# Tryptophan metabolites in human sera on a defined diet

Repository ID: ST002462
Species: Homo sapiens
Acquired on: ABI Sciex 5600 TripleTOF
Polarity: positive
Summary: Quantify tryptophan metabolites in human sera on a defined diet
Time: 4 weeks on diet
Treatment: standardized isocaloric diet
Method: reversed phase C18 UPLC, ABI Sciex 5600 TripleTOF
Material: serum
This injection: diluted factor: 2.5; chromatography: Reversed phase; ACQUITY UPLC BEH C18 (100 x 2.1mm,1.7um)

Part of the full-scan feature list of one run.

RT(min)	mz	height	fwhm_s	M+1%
12.04	313.282	6.6e2	16	-
12.11	311.216	1.9e3	9	-
12.11	271.218	1.6e3	11	-
12.11	121.112	7.0e2	11	-
12.15	257.201	8.3e2	9	-
12.19	370.336	1.2e4	9	-
12.19	394.339	1.5e3	18	-
12.19	303.237	1.1e3	14	-
12.19	281.251	1.1e3	7	-
12.19	309.164	1.0e3	9	-
12.23	443.314	6.5e3	7	-
12.23	483.312	6.4e3	16	28
12.23	245.103	3.2e3	9	-
12.23	425.301	3.1e3	14	-
12.23	149.037	1.4e3	14	-
12.23	191.124	1.1e3	16	-
12.27	403.312	1.3e3	11	-
12.27	462.332	6.7e2	23	-
12.34	397.265	2.2e3	14	31
12.34	254.239	2.1e3	14	-
12.34	357.266	1.2e3	14	-
12.34	447.344	1.1e3	16	-
12.34	357.342	6.1e2	16	-
12.38	469.297	4.6e3	7	-
12.38	342.317	2.3e3	11	-
12.38	186.076	1.0e3	30	12
12.38	442.389	8.7e2	14	-
12.38	478.351	8.5e2	11	-
12.38	205.106	8.1e2	11	-
12.38	124.975	8.1e2	25	-
12.38	414.316	7.4e2	9	-
12.38	98.968	7.2e2	28	-
12.38	123.091	7.2e2	11	-
12.38	479.384	6.8e2	14	-
12.42	229.167	1.4e4	7	-
12.42	334.272	5.2e3	28	21
12.42	373.315	2.7e3	9	-
12.42	425.263	2.6e3	9	-
12.42	294.274	2.4e3	16	27
12.42	251.152	2.3e3	14	-
